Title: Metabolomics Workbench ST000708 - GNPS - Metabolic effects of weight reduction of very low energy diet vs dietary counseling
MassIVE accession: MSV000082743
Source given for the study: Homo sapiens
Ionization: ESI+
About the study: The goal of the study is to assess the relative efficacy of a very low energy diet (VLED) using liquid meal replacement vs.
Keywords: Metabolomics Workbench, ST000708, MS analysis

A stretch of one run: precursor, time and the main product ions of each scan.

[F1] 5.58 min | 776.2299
147.0650 (17) | 207.0320 (30) | 221.0842 (16) |
223.0634 (87) | 266.9985 (98) | 281.0515 (250) |
297.0817 (88) | 341.0181 (222) | 355.0700 (512) |
371.1011 (532) | 389.1116 (38) | 415.0377 (39) |
429.0887 (292) | 445.1197 (308) | 503.1062 (208) |
519.1371 (78) | 725.1600 (14) | 741.1928 (229) |
776.2309 (999)

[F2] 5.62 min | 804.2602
184.0760 (6) | 281.0492 (10) | 287.1743 (5) |
413.2653 (199) | 414.2727 (143) | 414.3047 (14) |
429.0929 (13) | 445.1073 (13) | 468.1151 (10) |
801.6674 (13) | 804.2609 (999)

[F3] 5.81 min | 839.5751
579.5326 (999) | 822.5460 (111) | 839.5740 (161)

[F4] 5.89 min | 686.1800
207.0316 (43) | 223.0648 (56) | 266.9997 (127) |
281.0501 (167) | 297.0810 (43) | 341.0171 (81) |
355.0688 (641) | 371.1004 (490) | 373.0831 (16) |
429.0880 (127) | 445.1203 (57) | 686.1813 (999)

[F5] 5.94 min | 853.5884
579.5325 (999) | 836.5610 (136) | 853.5882 (143)

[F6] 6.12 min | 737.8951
184.0748 (221) | 294.2678 (587) | 516.4922 (176) |
516.5173 (916) | 517.5189 (834) | 518.5231 (789) |
534.5206 (810) | 534.5507 (282) | 535.5158 (575) |
535.5378 (500) | 536.5266 (358) | 556.5086 (624) |
680.4969 (956) | 680.5236 (191) | 681.5115 (999) |
697.4574 (678) | 707.0265 (379) | 707.5359 (455) |
708.0185 (520) | 708.5378 (792) | 717.6149 (349) |
737.8961 (763)

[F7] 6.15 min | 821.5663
556.5079 (139) | 680.4963 (310) | 739.5682 (999) |
821.5750 (841)

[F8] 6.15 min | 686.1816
207.0300 (61) | 223.0630 (112) | 267.0001 (125) |
281.0499 (353) | 297.0816 (100) | 341.0177 (66) |
355.0692 (999) | 371.1003 (600) | 373.0818 (58) |
429.0855 (134) | 669.1398 (21) | 686.1815 (910)

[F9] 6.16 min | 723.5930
510.5228 (20) | 516.5154 (11) | 534.5150 (9) |
540.5305 (132) | 664.5229 (264) | 723.5945 (999)

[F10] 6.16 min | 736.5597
264.2712 (8) | 294.2796 (23) | 432.2198 (9) |
469.8068 (14) | 516.5110 (84) | 534.5222 (93) |
535.5278 (7) | 652.4433 (10) | 666.4532 (9) |
670.4432 (10) | 696.4639 (39) | 707.0212 (60) |
707.5332 (12) | 711.5168 (7) | 734.2142 (16) |
736.5595 (999)

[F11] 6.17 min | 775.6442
184.0724 (254) | 717.5881 (999) | 775.6367 (148)

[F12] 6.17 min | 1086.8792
184.0719 (100) | 556.4966 (34) | 680.4543 (16) |
680.4953 (104) | 715.2839 (33) | 717.5518 (150) |
717.5885 (703) | 718.5825 (81) | 718.6130 (25) |
739.5706 (796) | 740.5710 (173) | 1077.8447 (20) |
1086.8658 (999)

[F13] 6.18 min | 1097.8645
556.5058 (26) | 680.4986 (150) | 681.4858 (22) |
739.5718 (999) | 740.5738 (107) | 1097.8561 (526)

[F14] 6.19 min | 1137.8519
104.1034 (22) | 680.4898 (88) | 681.5095 (11) |
739.5645 (547) | 739.6078 (19) | 740.5325 (19) |
740.5657 (228) | 740.5929 (140) | 741.5771 (126) |
818.5380 (20) | 1106.8547 (28) | 1137.8423 (999)

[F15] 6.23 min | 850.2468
147.0653 (11) | 207.0324 (18) | 221.0844 (19) |
223.0635 (46) | 266.9994 (67) | 281.0515 (136) |
297.0818 (52) | 341.0183 (148) | 355.0704 (521) |
371.1014 (398) | 389.1117 (13) | 415.0364 (25) |
429.0889 (213) | 445.1203 (258) | 463.1307 (13) |
503.1074 (81) | 519.1387 (47) | 577.1254 (38) |
593.1561 (14) | 799.1833 (11) | 815.2117 (222) |
850.2496 (999)

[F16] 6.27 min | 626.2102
207.0342 (55) | 223.0636 (161) | 267.0005 (173) |
281.0508 (211) | 297.0828 (56) | 341.0160 (213) |
355.0681 (795) | 371.1003 (761) | 429.0859 (161) |
429.1142 (43) | 445.1157 (325) | 503.0969 (28) |
519.1390 (90) | 626.2116 (999)

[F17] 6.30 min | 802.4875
223.9719 (48) | 445.2001 (116) | 463.2125 (14) |
532.2357 (137) | 579.5343 (41) | 713.1713 (8) |
715.4557 (323) | 786.5230 (7) | 802.4953 (999)

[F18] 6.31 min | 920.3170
281.0539 (488) | 341.0266 (94) | 355.0593 (251) |
429.0973 (105) | 554.2097 (731) | 663.1722 (196) |
663.2158 (65) | 802.4820 (72) | 824.4782 (782) |
885.2263 (980) | 885.2679 (999) | 920.3216 (384)

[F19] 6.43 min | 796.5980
198.9718 (81) | 526.2556 (24) | 579.5344 (442) |
579.5748 (41) | 580.5377 (999) | 722.4496 (21) |
778.4945 (58) | 779.5376 (44) | 779.5629 (135) |
793.9884 (21)

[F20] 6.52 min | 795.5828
579.5331 (999) | 778.5574 (173) | 795.5811 (117)

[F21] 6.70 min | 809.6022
579.5328 (999) | 722.4565 (26) | 722.4891 (33) |
792.5702 (196) | 809.5991 (130)

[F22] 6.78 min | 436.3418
71.0893 (36) | 88.1105 (35) | 113.1401 (40) |
125.0945 (22) | 149.0222 (702) | 167.0331 (108) |
169.9150 (68) | 213.9323 (55) | 261.1498 (42) |
271.9696 (38) | 279.1529 (82) | 309.2344 (35) |
315.9608 (47) | 329.9267 (36) | 353.2136 (62) |
383.2284 (38) | 391.2791 (674) | 391.3174 (26) |
401.2076 (52) | 401.3065 (26) | 419.3224 (174) |
436.3440 (999)

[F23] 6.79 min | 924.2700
147.0648 (7) | 207.0316 (11) | 221.0834 (14) |
223.0629 (24) | 266.9986 (47) | 281.0504 (86) |
297.0818 (25) | 341.0173 (122) | 355.0694 (330) |
371.1007 (309) | 415.0358 (15) | 429.0880 (278) |
445.1190 (201) | 503.1057 (44) | 519.1381 (41) |
577.1235 (12) | 593.1561 (8) | 651.1428 (18) |
873.1987 (9) | 889.2286 (185) | 921.3162 (9) |
924.2657 (999)

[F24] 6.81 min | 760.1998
207.0313 (25) | 223.0626 (59) | 266.9982 (81) |
281.0502 (95) | 297.0829 (25) | 341.0172 (100) |
355.0689 (476) | 371.1003 (503) | 373.0811 (13) |
429.0878 (155) | 445.1193 (152) | 447.0972 (12) |
760.1981 (999)

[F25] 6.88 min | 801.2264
59.0636 (101) | 195.0063 (120) | 530.1629 (53) |
530.2003 (18) | 607.5390 (58) | 607.5713 (72) |
738.4217 (28) | 801.2252 (999)

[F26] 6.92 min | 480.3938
88.1132 (885) | 89.1161 (323) | 90.1229 (18) |
223.0760 (18) | 281.0450 (40) | 480.3943 (999)

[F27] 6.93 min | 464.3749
74.0976 (760) | 88.1147 (102) | 149.0263 (61) |
223.0611 (37) | 309.1786 (44) | 341.0035 (23) |
342.0168 (115) | 343.0219 (438) | 417.3224 (222) |
429.0961 (232) | 431.0785 (491) | 447.1166 (658) |
464.3732 (999)

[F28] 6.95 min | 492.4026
60.0825 (21) | 100.1129 (44) | 102.1283 (999) |
107.0490 (71) | 149.0201 (34) | 149.0593 (76) |
163.1132 (34) | 167.0684 (38) | 251.0436 (44) |
307.1087 (55) | 363.1741 (177) | 391.2895 (27) |
419.2380 (112) | 419.3487 (182) | 475.2970 (167) |
475.4113 (128) | 492.4026 (670)

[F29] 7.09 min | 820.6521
184.0729 (120) | 762.5984 (999) | 820.6498 (211)

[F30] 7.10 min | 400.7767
86.0970 (21) | 163.0108 (57) | 309.2085 (999) |
400.7815 (167)

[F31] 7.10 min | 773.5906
184.0731 (158) | 492.3477 (48) | 579.5354 (39) |
601.5089 (93) | 725.5070 (141) | 762.5967 (999) |
763.5972 (71) | 773.5864 (181)

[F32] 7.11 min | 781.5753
433.2655 (9) | 492.2797 (14) | 492.3416 (221) |
493.3448 (6) | 493.3674 (7) | 511.3026 (13) |
579.5326 (38) | 579.5660 (8) | 580.5502 (14) |
595.2125 (12) | 646.4366 (51) | 646.4616 (23) |
646.4883 (6) | 646.9453 (8) | 654.2936 (17) |
741.4406 (20) | 741.4643 (15) | 752.0521 (5) |
779.1075 (7) | 781.5690 (999)

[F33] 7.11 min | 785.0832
146.9810 (162) | 455.2526 (31) | 579.5289 (197) |
580.5370 (268) | 601.5175 (499) | 601.5659 (31) |
602.5195 (487) | 725.5087 (552) | 725.5624 (21) |
726.5109 (999) | 782.0421 (38) | 782.5667 (38) |
783.0975 (21) | 785.0822 (479)

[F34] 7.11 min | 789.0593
125.0048 (16) | 492.3435 (530) | 507.2357 (43) |
507.2561 (38) | 579.5300 (11) | 653.9371 (37) |
789.0618 (999)

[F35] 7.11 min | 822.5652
184.0749 (95) | 185.0764 (33) | 492.3428 (33) |
492.3636 (24) | 579.5205 (26) | 579.5443 (35) |
601.5085 (21) | 725.4987 (24) | 763.6010 (135) |
764.6050 (999) | 764.6592 (32) | 784.5786 (235) |
785.5852 (75) | 822.5734 (407)

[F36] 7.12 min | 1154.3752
184.0685 (79) | 184.0778 (23) | 184.0926 (48) |
492.3325 (38) | 725.5140 (112) | 762.5915 (769) |
762.6237 (308) | 763.5917 (36) | 763.6522 (24) |
784.5283 (24) | 784.5419 (102) | 784.5822 (999) |
785.5737 (116)

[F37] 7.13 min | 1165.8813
579.5204 (48) | 579.5585 (26) | 601.5193 (32) |
602.5126 (45) | 725.5051 (116) | 726.5090 (65) |
784.5789 (931) | 785.5870 (554) | 1165.8781 (999)

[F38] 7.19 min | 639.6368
88.1136 (450) | 264.2680 (89) | 282.2877 (20) |
516.5144 (33) | 534.5245 (204) | 552.5109 (9) |
552.5364 (84) | 639.6361 (999)

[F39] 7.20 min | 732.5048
391.2124 (44) | 416.2233 (65) | 416.2404 (122) |
416.2530 (136) | 574.5023 (28) | 579.5361 (451) |
654.4683 (84) | 672.4844 (999)

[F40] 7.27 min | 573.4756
59.0642 (999) | 355.2812 (190) | 356.2821 (453) |
383.3071 (74) | 384.3173 (235) | 411.3709 (38) |
412.3290 (77) | 440.3852 (384)

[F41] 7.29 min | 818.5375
327.2849 (23) | 445.1986 (36) | 715.4556 (162) |
758.4971 (999)

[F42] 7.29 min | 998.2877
207.0312 (7) | 221.0835 (13) | 223.0620 (13) |
266.9979 (29) | 281.0500 (71) | 295.1033 (6) |
297.0818 (14) | 341.0173 (78) | 355.0689 (218) |
371.1003 (221) | 415.0375 (15) | 429.0880 (173) |
445.1185 (148) | 503.1075 (92) | 519.1368 (29) |
593.1593 (7) | 725.1566 (7) | 741.1895 (8) |
947.2181 (9) | 963.2471 (145) | 995.0909 (7) |
998.2852 (999)

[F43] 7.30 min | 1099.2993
579.5338 (411) | 715.4377 (23) | 720.5467 (141) |
742.5159 (24) | 742.5510 (96) | 1064.3093 (57) |
1099.2843 (999)

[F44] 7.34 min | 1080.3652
98.0910 (157) | 100.1091 (376) | 371.0897 (305) |
537.3820 (366) | 922.4712 (720) | 995.4161 (499) |
998.4688 (999) | 1019.4793 (252) | 1020.4166 (821) |
1020.4354 (505) | 1020.4733 (505)

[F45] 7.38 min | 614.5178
83.0874 (23) | 100.1133 (240) | 224.9539 (9) |
252.9827 (17) | 266.9998 (28) | 281.0157 (52) |
295.0237 (15) | 309.0492 (9) | 309.0725 (15) |
311.0190 (5) | 521.2402 (7) | 549.3077 (11) |
549.3663 (13) | 551.2950 (9) | 563.3423 (79) |
579.3375 (16) | 579.3727 (83) | 597.3766 (22) |
597.4116 (6) | 597.4409 (6) | 614.5155 (999)

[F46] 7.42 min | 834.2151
207.0315 (13) | 223.0627 (37) | 266.9987 (47) |
281.0506 (75) | 297.0801 (23) | 341.0181 (87) |
355.0696 (276) | 371.1010 (321) | 429.0880 (129) |
445.1195 (168) | 447.0985 (23) | 503.1060 (7) |
834.2185 (999)

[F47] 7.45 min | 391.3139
57.0726 (23) | 71.0876 (30) | 113.1333 (21) |
121.0286 (20) | 149.0234 (999) | 167.0337 (129) |
279.1585 (64)

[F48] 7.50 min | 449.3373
59.0628 (601) | 350.3347 (14) | 366.1948 (20) |
449.3385 (999)

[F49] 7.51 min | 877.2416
59.0621 (78) | 59.0747 (12) | 762.6190 (47) |
817.3781 (37) | 817.4910 (126) | 860.6489 (38) |
860.6945 (38) | 877.2485 (999)

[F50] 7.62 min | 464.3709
73.0479 (48) | 74.0978 (665) | 88.1143 (139) |
147.0662 (90) | 148.0654 (90) | 149.0254 (53) |
149.0485 (60) | 207.0323 (53) | 223.0674 (83) |
256.0227 (40) | 307.1950 (65) | 341.0241 (183) |
342.0267 (171) | 343.0130 (401) | 343.0398 (80) |
429.0924 (122) | 430.0900 (58) | 431.0697 (109) |
431.0923 (180) | 447.1150 (399) | 447.3744 (105) |
464.3751 (999)

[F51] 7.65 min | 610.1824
73.0488 (13) | 147.0653 (22) | 221.0831 (109) |
266.9977 (110) | 281.0502 (110) | 326.9644 (21) |
355.0688 (547) | 371.1009 (19) | 400.9836 (56) |
415.0356 (44) | 489.0526 (22) | 577.1266 (23) |
610.1829 (999)

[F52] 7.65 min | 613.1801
73.0488 (12) | 221.0845 (31) | 222.0803 (13) |
223.0809 (25) | 266.9997 (23) | 267.9953 (11) |
268.9947 (28) | 269.9987 (21) | 281.0532 (16) |
282.0548 (21) | 283.0493 (24) | 355.0706 (37) |
356.0717 (103) | 357.0658 (129) | 358.0681 (128) |
402.9791 (12) | 403.9904 (19) | 418.0382 (26) |
492.0517 (13) | 580.1362 (15) | 611.2269 (18) |
613.1771 (999)

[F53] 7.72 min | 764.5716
102.1283 (129) | 495.2677 (5) | 579.5359 (172) |
607.3873 (11) | 663.4472 (24) | 764.5693 (999)

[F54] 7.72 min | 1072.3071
207.0317 (6) | 221.0832 (9) | 223.0632 (8) |
266.9995 (16) | 281.0508 (45) | 297.0821 (9) |
341.0175 (53) | 355.0691 (170) | 371.1005 (154) |
415.0360 (11) | 429.0876 (117) | 445.1194 (113) |
503.1065 (57) | 519.1370 (21) | 577.1253 (15) |
799.1821 (6) | 815.2145 (6) | 1021.2303 (10) |
1037.2692 (131) | 1068.8817 (8) | 1072.3052 (999)

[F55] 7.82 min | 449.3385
59.0633 (603) | 449.3369 (999)

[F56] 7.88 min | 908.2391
207.0322 (8) | 223.0652 (19) | 267.0010 (32) |
281.0523 (66) | 297.0834 (21) | 341.0174 (85) |
355.0694 (236) | 371.0990 (251) | 415.0356 (9) |
429.0869 (125) | 445.1189 (158) | 447.1003 (6) |
503.1059 (26) | 519.1407 (34) | 521.1182 (8) |
905.3379 (6) | 908.2349 (999)

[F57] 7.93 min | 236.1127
74.9318 (24) | 98.9772 (74) | 101.0575 (21) |
107.0505 (22) | 113.0664 (30) | 113.9528 (23) |
117.0483 (31) | 158.0125 (27) | 159.0640 (999) |
180.1012 (90) | 218.1115 (73) | 218.1491 (52) |
219.0620 (31) | 219.0955 (31) | 219.1141 (63) |
219.1467 (21) | 236.1091 (595)

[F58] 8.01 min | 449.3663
59.0628 (999)

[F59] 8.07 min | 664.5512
102.1310 (22) | 161.0958 (204) | 203.1061 (198) |
377.2531 (112) | 439.2108 (43) | 440.2103 (105) |
473.3951 (244) | 473.4158 (22) | 495.2634 (210) |
496.2675 (404) | 529.4579 (597) | 529.5095 (27) |
551.3253 (128) | 552.3305 (343) | 563.4067 (35) |
565.5663 (28) | 577.4270 (78) | 608.3918 (524) |
629.5296 (999) | 646.5524 (68) | 647.4366 (135) |
647.5421 (116)

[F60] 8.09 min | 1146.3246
221.0838 (9) | 223.0628 (5) | 266.9981 (15) |
281.0509 (38) | 295.1024 (5) | 297.0818 (7) |
341.0168 (44) | 355.0688 (140) | 371.1002 (131) |
415.0359 (9) | 429.0879 (118) | 445.1185 (95) |
503.1049 (41) | 519.1373 (19) | 577.1232 (11) |
651.1447 (7) | 741.1909 (6) | 889.2320 (6) |
1095.2594 (12) | 1111.2838 (146) | 1142.6658 (5) |
1146.3213 (999)
